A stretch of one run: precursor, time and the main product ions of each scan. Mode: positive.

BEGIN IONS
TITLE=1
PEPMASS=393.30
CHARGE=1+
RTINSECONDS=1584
137.0419 12
148.9167 33
165.0474 17
183.2371 20
184.0612 20
190.2053 8
207.0362 19
208.0668 12
218.1217 9
226.1105 27
230.2052 25
231.1582 43
233.1991 21
260.0587 29
266.1379 19
276.2946 22
277.2344 20
279.9681 50
281.3422 49
283.1414 23
297.3367 9
310.0458 13
311.1389 30
312.3716 11
315.2879 14
329.0203 34
334.3093 19
347.0442 26
348.2080 9
350.8956 17
351.3966 23
352.1541 14
361.2499 22
365.2582 26
375.2632 100
378.1468 50
END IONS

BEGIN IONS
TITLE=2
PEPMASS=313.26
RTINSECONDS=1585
94.8926 26
96.8929 25
101.1095 13
105.1329 25
109.1055 19
111.0642 20
121.1499 10
122.9851 21
137.1426 42
145.0728 11
162.0875 14
172.9509 12
175.1081 18
177.0473 9
179.1205 28
193.1772 8
197.0574 10
201.0147 12
202.8800 20
204.8652 22
211.2359 23
212.9868 10
231.1213 100
239.2234 14
243.1754 13
255.2335 21
257.2840 49
262.1744 22
263.2602 17
270.2775 22
277.0554 11
285.1655 13
286.3243 14
295.2249 97
296.2304 12
298.3103 17
END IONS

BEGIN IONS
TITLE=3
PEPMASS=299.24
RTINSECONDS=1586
96.9496 18
104.9596 22
106.9939 11
109.0426 23
111.0743 15
115.0266 21
118.9799 10
122.8941 36
129.8952 15
137.1645 14
157.0576 14
169.0862 12
170.9454 19
179.0408 29
185.1493 23
189.1574 19
193.2153 14
201.1121 13
217.1475 40
219.0201 18
230.8091 30
238.9218 15
239.9829 10
241.0839 9
242.2708 10
246.2290 16
253.1224 50
256.2570 45
257.1772 33
258.2502 15
268.2599 11
271.1891 35
277.9855 18
281.2534 100
282.3270 38
284.2823 23
END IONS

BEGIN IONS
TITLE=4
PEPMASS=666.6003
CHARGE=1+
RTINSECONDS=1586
217.2421 9
262.2447 6
279.0542 8
299.3196 3
334.2441 8
352.0702 3
355.0904 4
374.3865 5
389.0899 9
391.3380 7
442.1404 2
462.0742 3
465.2790 3
489.8192 7
505.0345 2
529.3211 9
531.5674 5
532.9701 4
547.2959 9
547.8400 6
560.9539 2
598.9863 3
600.1430 4
602.9776 5
605.2505 8
607.4337 100
608.1494 16
608.7281 28
618.4929 16
623.3552 14
623.9697 4
626.1185 3
637.4548 3
638.0486 6
649.5076 17
650.4196 4
END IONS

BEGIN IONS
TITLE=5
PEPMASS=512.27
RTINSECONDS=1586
145.0315 3
159.1100 5
185.1667 1
203.1627 9
259.9499 7
297.9695 4
315.3333 1
316.9610 3
327.2568 11
334.3734 9
337.4167 12
350.1647 11
354.2494 11
365.0783 8
366.9586 44
368.8687 5
380.2000 7
382.2530 14
392.4213 8
394.1975 15
407.4038 11
414.3798 16
417.5008 6
425.3698 6
427.1308 4
430.3153 19
439.9450 8
443.7793 4
455.2529 27
463.8004 7
466.0000 1
466.5335 9
468.3334 23
480.6667 2
494.4535 100
495.3009 20
END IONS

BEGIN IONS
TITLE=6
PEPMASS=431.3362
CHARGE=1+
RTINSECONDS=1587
137.0038 1
215.9942 1
269.2649 2
291.1391 2
293.1622 1
305.0518 2
313.2270 3
314.9307 3
325.1134 1
339.3034 1
340.2253 1
362.7920 8
372.7508 2
386.1487 2
388.0115 5
389.2024 4
389.7156 1
393.0535 1
395.1689 1
396.1390 2
398.1456 4
399.2532 2
403.3190 1
413.2269 100
415.1119 2
END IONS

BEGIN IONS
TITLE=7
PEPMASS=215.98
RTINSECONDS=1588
95.0928 3
120.8681 1
133.1427 2
164.8774 1
170.2073 2
173.1914 6
174.0063 9
174.9042 100
175.9743 3
183.0824 4
187.0392 2
187.8875 3
198.0124 76
199.1968 2
END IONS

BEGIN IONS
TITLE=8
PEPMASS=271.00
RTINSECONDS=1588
83.0149 2
119.9974 2
158.8764 1
160.1432 2
202.9896 2
203.7983 1
213.9334 3
215.1987 2
225.8693 100
227.1821 1
228.1281 3
243.1207 2
252.1470 6
253.1373 15
255.0350 2
END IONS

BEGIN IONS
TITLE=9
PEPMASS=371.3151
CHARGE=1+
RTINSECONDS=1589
111.0399 12
128.9164 56
147.0322 43
149.1785 2
169.0520 1
185.1129 2
195.2246 3
196.1478 1
197.2396 2
201.1057 2
211.1626 2
221.1220 2
228.1640 1
235.1340 2
240.7684 25
251.0146 3
252.9588 1
259.0223 100
265.2964 5
273.3130 1
286.0316 1
287.0732 2
289.2176 3
297.1007 1
314.1708 2
326.0092 2
328.0096 6
329.0941 26
330.0211 4
332.1292 2
342.8469 2
344.3793 2
351.0006 1
353.0188 9
354.0016 2
355.2719 1
END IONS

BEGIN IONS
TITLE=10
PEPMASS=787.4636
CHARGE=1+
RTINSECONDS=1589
314.2944 4
319.0443 4
323.7500 3
326.3420 9
399.3895 17
411.9051 18
486.9467 31
491.5039 14
492.4699 12
503.3626 5
531.1196 49
531.6976 9
551.3908 11
552.1147 8
561.5334 16
562.1890 40
562.7116 100
577.2408 18
613.6667 2
614.4167 2
627.6093 4
639.8026 5
651.2383 9
660.4114 14
661.2039 22
669.9564 3
682.1329 16
705.9479 8
706.6694 9
710.2310 10
711.1295 18
720.5816 13
742.4318 16
751.5886 13
770.3334 1
779.4070 12
END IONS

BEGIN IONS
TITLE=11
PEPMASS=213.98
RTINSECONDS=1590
80.8963 1
83.0703 1
87.9856 2
94.0661 6
94.9570 3
118.9880 9
119.9840 8
153.0601 6
157.0377 3
157.9613 8
168.1541 2
170.1896 19
171.0618 100
172.1024 17
172.9099 30
185.0108 3
195.1025 13
196.1451 15
198.9719 6
END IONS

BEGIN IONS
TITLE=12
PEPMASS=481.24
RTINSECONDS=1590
233.1958 2
258.0938 2
266.2507 3
272.2116 3
287.3155 3
293.3067 3
295.3235 4
301.8933 4
313.2030 2
314.0713 3
319.1212 100
324.3617 5
345.1162 2
352.7482 4
362.6577 2
368.1249 5
369.1822 3
375.2169 7
382.0941 2
397.2189 7
398.4557 3
399.2336 4
413.1306 11
420.0399 3
423.4916 2
432.3864 6
436.7373 3
437.3010 3
438.4818 3
445.2536 3
448.2272 7
449.2902 4
450.2415 4
452.3558 4
462.2517 13
463.2905 22
END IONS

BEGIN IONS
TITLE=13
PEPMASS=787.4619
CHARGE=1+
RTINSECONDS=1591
325.0620 7
335.2639 9
349.1983 2
351.2655 3
467.4820 11
481.4010 7
501.5415 3
505.1667 1
513.5743 12
523.2440 5
530.5146 7
531.4287 7
551.3370 35
561.4725 100
577.3016 30
590.3394 4
592.1333 4
601.3984 7
615.5821 7
660.7867 3
665.0940 5
668.1130 2
682.5051 4
726.4615 4
740.8334 1
741.5476 3
751.3687 7
759.3992 5
768.6348 3
769.3624 6
END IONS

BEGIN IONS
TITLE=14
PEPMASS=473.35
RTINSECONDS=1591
135.0699 5
178.9014 1
183.1395 3
186.9859 1
220.0523 1
228.0555 1
255.0078 1
285.0847 1
295.1717 49
298.1183 1
306.2043 1
307.2636 2
311.2164 1
335.0074 1
345.6632 2
373.2844 2
392.2524 5
401.8026 1
405.0300 2
413.2886 100
421.1981 2
431.1559 89
431.9503 11
437.3149 2
438.0717 1
455.1492 21
456.4279 3
463.8752 4
END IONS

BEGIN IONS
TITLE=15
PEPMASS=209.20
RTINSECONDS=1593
80.9199 2
99.9737 2
105.0351 2
109.0029 2
110.9270 4
123.0394 1
127.1259 100
137.9558 4
150.0471 6
153.0985 4
163.8980 2
167.0718 15
167.9803 19
181.1560 4
181.8077 2
188.1201 2
191.1962 5
194.1672 2
END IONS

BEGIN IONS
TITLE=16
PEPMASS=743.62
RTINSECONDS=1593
447.0028 35
465.1097 35
471.1742 60
497.6746 39
532.2003 32
545.5328 14
547.9509 47
549.2830 38
572.4009 47
575.3680 39
597.1318 12
613.5300 74
638.2500 7
661.3376 31
675.7550 33
686.8688 14
697.4167 7
699.0278 29
700.5909 43
725.5590 96
726.1091 100
726.8658 59
727.5601 99
END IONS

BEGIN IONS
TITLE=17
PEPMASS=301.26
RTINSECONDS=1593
90.9499 5
94.9721 11
100.9516 17
108.9416 5
111.0988 12
114.9879 7
130.8484 4
143.0267 7
147.0246 10
161.1539 5
164.2015 8
165.1437 7
171.0861 14
173.1696 90
174.9803 7
177.8412 5
183.1059 13
185.1933 5
189.0674 6
203.0046 7
217.2569 9
219.0138 6
230.2343 5
232.9960 9
241.0579 32
241.8044 4
245.1413 12
255.1363 100
258.0405 10
259.1395 40
260.0050 7
265.1675 5
266.9968 7
283.0887 81
286.1488 6
287.3144 18
END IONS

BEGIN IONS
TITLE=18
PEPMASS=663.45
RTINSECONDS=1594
211.9363 6
261.1541 4
275.2451 3
292.9616 3
331.1673 6
351.3811 5
364.1637 6
378.2556 4
442.9829 6
449.4339 5
470.2314 7
491.4608 3
495.4039 4
521.1836 5
522.6570 6
546.6840 9
551.2332 100
557.4938 4
572.3691 3
583.0056 4
595.2160 5
601.1569 6
603.4163 11
605.3593 8
606.5679 5
607.2569 77
607.7698 11
609.2559 5
627.4429 8
633.0134 8
634.6030 5
635.4185 5
644.6431 3
645.1509 4
645.7289 6
648.8153 3
END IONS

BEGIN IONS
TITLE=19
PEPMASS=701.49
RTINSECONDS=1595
239.2808 4
344.2845 6
347.3024 14
367.2292 12
427.0657 7
457.0255 5
460.3878 11
493.3870 10
519.4633 9
527.3433 6
541.3813 14
565.0803 4
570.8644 11
588.4942 8
591.6750 5
618.5477 9
629.3088 9
632.7842 18
638.2346 10
641.5645 12
643.4744 12
657.1469 6
664.8679 19
683.3209 100
699.8469 19
END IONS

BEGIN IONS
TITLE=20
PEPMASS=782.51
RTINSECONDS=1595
285.2670 82
328.2338 12
329.3689 14
509.6647 9
511.2207 56
521.5599 32
537.0491 80
606.1190 14
662.1519 45
666.4918 17
699.3204 18
713.2851 6
721.0751 20
722.3013 100
736.3670 8
764.2264 19
765.0641 14
767.1359 17
END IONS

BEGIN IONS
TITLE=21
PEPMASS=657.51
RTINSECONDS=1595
276.2550 11
301.0764 14
319.2529 72
357.1205 12
368.1699 13
375.4264 19
377.1676 11
446.0286 8
453.0962 18
461.3156 20
463.4709 29
480.9666 16
486.0827 12
506.6111 9
508.5007 18
516.5098 10
519.1217 14
520.7334 25
521.2893 10
521.9224 11
551.3441 16
561.1404 19
575.6610 19
576.4575 8
583.3224 19
589.0575 20
598.5027 7
611.4022 27
614.7056 13
619.3948 7
620.9486 30
624.5754 9
626.0106 11
638.5030 26
639.2058 100
640.3544 25
END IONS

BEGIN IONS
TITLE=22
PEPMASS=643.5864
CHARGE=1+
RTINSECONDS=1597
283.9241 18
295.0424 6
305.3604 44
319.1608 13
335.2281 19
344.2162 5
386.4525 6
409.3196 23
416.0977 22
416.9481 8
438.9119 10
442.9652 26
475.9608 8
482.1142 12
487.0269 6
506.4830 33
507.4514 8
508.0037 13
514.4471 9
515.0004 11
516.7836 7
527.2809 5
538.2239 20
539.4991 9
557.4512 9
561.3412 18
575.0551 18
579.4003 16
583.5396 8
585.4612 32
588.1680 9
597.4540 32
598.1296 48
599.3207 31
614.7734 28
625.2126 100
END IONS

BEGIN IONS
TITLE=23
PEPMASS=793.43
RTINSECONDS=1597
279.1096 2
365.4229 4
429.1241 2
437.2448 3
477.1895 7
493.5331 3
495.0723 4
541.0498 2
588.7139 5
606.5255 5
613.4749 3
648.4635 1
666.6160 2
672.6121 4
673.3228 31
674.8758 1
677.3959 3
683.5352 1
687.5591 3
724.5324 1
732.8768 2
733.4645 100
747.3959 6
748.2761 1
756.6926 2
775.4044 7
END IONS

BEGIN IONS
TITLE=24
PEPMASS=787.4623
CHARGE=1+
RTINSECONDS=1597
295.2902 9
307.1141 12
485.4861 14
491.4445 15
494.4937 11
515.1171 12
551.5438 6
561.1033 26
561.6323 6
563.2350 100
563.8162 21
579.2734 8
580.1967 5
592.4349 23
616.5834 2
619.3638 7
671.2856 8
695.1129 18
706.4963 28
712.3622 14
712.9761 17
720.8410 13
731.4036 20
731.9436 10
771.4887 45
END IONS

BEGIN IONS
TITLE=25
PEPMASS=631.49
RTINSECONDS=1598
199.0602 21
276.3315 15
319.3961 44
351.2861 13
361.1713 21
375.2283 53
390.3077 21
391.4579 15
393.9490 15
437.3384 14
443.2325 17
461.1351 31
464.3099 30
469.0280 28
470.3062 18
511.3481 31
513.0615 16
518.3130 16
520.1802 25
531.6973 18
548.9517 13
550.2845 34
551.9342 22
562.8625 17
565.7891 17
569.1376 24
571.2933 88
572.2849 12
573.8086 42
574.3317 34
585.2419 40
586.0664 27
596.1969 41
603.4304 27
613.0766 100
614.3732 48
END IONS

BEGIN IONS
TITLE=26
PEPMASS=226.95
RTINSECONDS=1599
90.8852 12
100.1207 4
101.0245 3
110.9432 1
121.1580 2
135.0051 3
144.0521 5
152.0425 1
154.1632 1
156.0287 2
158.8707 100
165.0539 3
169.9402 2
171.1229 3
184.1788 6
185.1711 1
191.1850 3
200.0790 1
208.2568 4
209.1098 19
210.1690 2
211.1852 2
212.0191 4
213.0646 11
END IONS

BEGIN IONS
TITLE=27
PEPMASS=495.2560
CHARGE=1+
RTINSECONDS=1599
156.8290 7
184.9608 3
204.8799 3
215.1131 3
235.7935 3
275.2596 9
298.2485 3
300.1945 20
307.1194 3
317.2179 13
319.0939 3
333.2618 6
334.2319 22
335.1344 4
358.7855 3
359.3568 5
367.4532 3
378.9736 7
383.1184 100
384.0123 6
392.8694 3
396.2490 5
411.1326 10
413.2549 5
435.3013 35
439.3018 10
448.7934 3
451.3964 10
453.2639 90
453.9849 7
461.7787 3
463.1397 9
465.7761 9
467.2767 6
477.0929 23
477.7319 3
END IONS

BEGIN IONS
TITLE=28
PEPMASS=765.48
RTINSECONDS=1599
251.2766 2
261.1064 5
302.9535 2
355.1707 2
376.0813 5
413.1166 7
473.6715 3
485.6544 4
492.2732 10
493.0401 1
510.9703 1
525.0764 10
550.2891 2
585.3391 10
601.4116 4
619.4443 8
627.2202 2
628.6412 14
645.3364 28
645.8690 2
649.6443 5
654.9568 1
659.3090 1
660.2405 6
694.0344 2
705.3751 100
728.7466 3
737.3771 1
747.3444 7
END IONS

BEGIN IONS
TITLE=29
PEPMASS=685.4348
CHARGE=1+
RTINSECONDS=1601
212.0033 6
284.2262 11
333.2134 13
349.2838 4
383.1202 9
413.9041 11
417.4569 6
431.2500 1
432.1059 18
473.5000 1
480.4578 2
481.1330 4
491.3911 7
500.4219 15
506.8929 8
516.9473 5
522.3020 4
531.1691 7
548.7559 29
549.3533 15
559.1667 1
564.4029 15
565.6565 18
569.2216 28
580.3691 10
602.5421 22
603.5010 13
626.1191 6
626.6207 5
639.5834 1
649.1538 11
655.0536 20
666.5353 2
667.4670 100
668.2593 12
669.7040 3
END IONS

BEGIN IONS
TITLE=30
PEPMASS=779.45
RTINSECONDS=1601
339.2825 1
371.3620 9
499.2076 2
540.5459 3
557.4597 1
591.1332 3
599.3949 3
619.4283 4
659.4372 11
677.5189 6
697.3253 2
697.8481 3
715.6968 2
717.3701 2
718.7444 2
719.5251 100
720.6381 3
740.9989 2
743.7171 8
761.3725 8
END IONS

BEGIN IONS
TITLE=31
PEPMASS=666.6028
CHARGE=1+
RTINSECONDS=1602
317.2855 8
369.2882 8
378.0083 6
384.4439 4
418.2824 3
419.2361 8
422.1651 11
433.2382 10
450.3237 7
451.2986 4
457.1929 3
462.8637 6
495.2131 4
499.1209 6
504.2343 7
528.5336 8
531.5855 8
546.4812 8
547.4086 33
550.4934 10
563.2087 6
565.9788 9
584.4359 11
604.2303 8
606.2717 52
607.2127 100
609.2997 4
617.4028 9
620.6954 4
621.3741 4
622.5607 7
623.7795 3
630.1299 5
634.1763 7
648.6926 4
649.1936 10
END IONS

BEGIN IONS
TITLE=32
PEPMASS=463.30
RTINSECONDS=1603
199.1152 23
214.9919 15
242.9891 12
245.9571 18
250.1998 8
257.1689 6
272.2892 9
278.8222 6
285.0716 7
286.1454 11
289.2537 8
295.0873 26
296.0830 21
317.1466 10
330.3205 6
332.4109 12
337.1910 100
338.0918 42
339.0935 6
342.3654 6
348.2628 9
349.1820 9
359.3595 5
377.4493 29
378.0779 6
380.2691 32
382.3723 28
394.6651 6
405.3694 9
405.9750 13
417.5099 13
442.9715 6
443.5122 10
444.1164 7
445.2285 28
445.8022 8
END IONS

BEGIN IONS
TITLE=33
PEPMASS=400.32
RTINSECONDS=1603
117.1148 23
133.0760 17
141.1113 31
143.0004 47
147.0666 49
171.1020 19
178.9742 17
185.0815 26
193.0035 39
198.9357 18
214.7649 26
223.1432 16
229.0084 23
238.0358 15
239.1773 35
241.1019 57
243.0984 22
249.1618 45
252.2884 19
257.0035 82
306.0116 16
308.1329 51
317.0030 18
318.1814 100
330.3003 60
341.3199 33
342.8194 19
344.3398 27
354.3314 15
355.9525 18
359.3345 23
369.2000 17
379.7711 22
381.8283 57
382.4258 46
383.1447 58
END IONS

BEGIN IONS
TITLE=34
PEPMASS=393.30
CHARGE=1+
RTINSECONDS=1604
137.1223 6
148.9292 13
149.9192 32
152.8654 12
167.0522 9
186.1808 7
210.0710 13
226.1696 19
241.2264 6
253.2863 5
259.1952 4
265.0837 9
275.2357 9
277.1214 13
281.1981 100
282.1620 14
288.2579 14
294.1931 9
301.1698 7
305.0924 5
312.2722 11
319.1900 11
322.0969 19
325.0327 11
335.3686 6
347.2144 33
351.2984 24
351.9171 5
365.1416 10
373.0125 7
375.0717 44
376.3987 11
377.2262 7
377.8658 14
379.3791 13
384.0053 7
END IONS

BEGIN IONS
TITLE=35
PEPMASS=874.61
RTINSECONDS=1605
329.0571 9
437.5000 4
504.9961 34
526.3242 32
531.3848 40
538.4465 20
564.0596 9
577.5296 22
602.6484 26
617.7947 34
643.5444 34
678.6102 14
713.5734 47
736.9642 76
745.8039 42
773.9988 28
780.5571 35
796.8409 100
802.7906 13
806.2483 17
816.0283 18
820.4576 14
826.7041 22
846.2798 32
856.3405 15
END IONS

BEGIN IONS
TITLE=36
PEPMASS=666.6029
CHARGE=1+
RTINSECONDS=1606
257.2828 3
264.9381 5
283.1779 4
299.8399 5
313.3845 6
387.3196 4
394.9520 2
404.3194 4
413.2618 4
421.0177 9
429.1533 4
474.0873 13
502.8937 3
507.9119 4
509.1066 9
511.4166 8
538.0785 8
540.1520 4
547.4844 34
553.2521 5
560.0463 10
586.4881 3
587.7047 3
595.4116 7
599.8560 8
605.4956 4
607.3151 100
608.4466 22
612.6454 4
621.1801 13
626.2090 3
630.0636 6
630.7803 4
632.4500 3
638.6334 2
648.8605 10
END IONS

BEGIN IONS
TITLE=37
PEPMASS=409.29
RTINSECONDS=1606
121.0757 4
149.9876 4
179.1767 9
197.1815 5
198.9517 5
217.2275 6
223.1499 10
230.1085 14
231.2098 15
232.0626 8
244.0889 12
253.2821 7
256.2924 9
261.0916 5
267.0805 7
267.7189 7
280.1031 12
281.1691 100
282.0115 23
283.3061 8
297.2841 80
320.9020 8
324.3033 9
340.9388 10
349.3208 5
350.8905 5
352.8763 41
362.9210 11
367.3314 11
373.2420 6
374.3022 5
379.1710 9
380.1888 6
391.1484 47
392.4811 5
394.7758 16
END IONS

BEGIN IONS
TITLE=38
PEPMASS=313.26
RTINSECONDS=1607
95.0738 62
96.9694 16
108.9783 29
110.9194 39
115.0975 14
125.0253 16
136.9488 12
143.0607 10
151.1943 13
154.9841 19
161.0446 19
171.0077 11
175.1187 15
186.1344 27
189.1921 37
193.1097 11
196.9034 35
201.0966 14
203.0401 10
204.7969 14
211.2460 13
215.2464 10
229.1619 13
231.0984 38
239.2016 27
241.2555 11
243.2177 17
257.2668 42
261.3080 12
263.3037 33
267.2646 16
271.0113 17
286.2242 12
295.1945 100
296.1651 20
298.3541 36
END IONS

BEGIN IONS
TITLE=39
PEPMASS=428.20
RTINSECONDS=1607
128.9789 4
159.1395 1
170.0421 2
197.1545 1
240.1626 1
245.2711 3
259.8415 1
269.1196 14
270.1357 5
275.0081 3
287.1906 5
291.8139 2
293.6912 1
299.2381 3
300.2550 1
301.0780 8
302.0896 2
306.1268 3
307.1573 1
312.3122 1
315.0942 14
316.3213 1
317.2905 1
336.2263 1
345.3391 1
369.1872 7
382.1095 2
385.3646 4
387.0157 2
392.1661 1
400.3606 2
401.2012 2
403.8486 2
408.9581 1
410.2600 5
411.1450 100
END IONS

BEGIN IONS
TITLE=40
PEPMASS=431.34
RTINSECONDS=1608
136.9346 2
177.0558 2
198.1537 2
221.1774 1
226.9709 5
243.0574 2
244.2594 1
251.0816 2
259.8996 2
266.9651 2
277.0103 2
291.1830 2
294.9623 14
297.3565 3
301.0068 1
308.3131 3
313.1736 2
318.9943 1
320.3361 2
331.9868 1
349.3224 3
360.3994 2
362.7313 27
363.3773 2
370.3114 2
371.1245 6
372.1300 1
373.1796 5
374.3843 2
379.2681 2
386.1301 2
389.8729 3
395.1617 1
413.2360 100
414.0504 3
417.0964 1
END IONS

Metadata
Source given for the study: sea water
MS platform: TSQ Vantage (Thermo Scientific)
Setting: coastal bay, surface water
Method: reverse phase LC, TSQ Vantage SRM, ESI
Material: surface seawater
Study: MetaboLights MTBLS293 - GNPS Metabolites from surface seawater collected in Narragansett Bay
MassIVE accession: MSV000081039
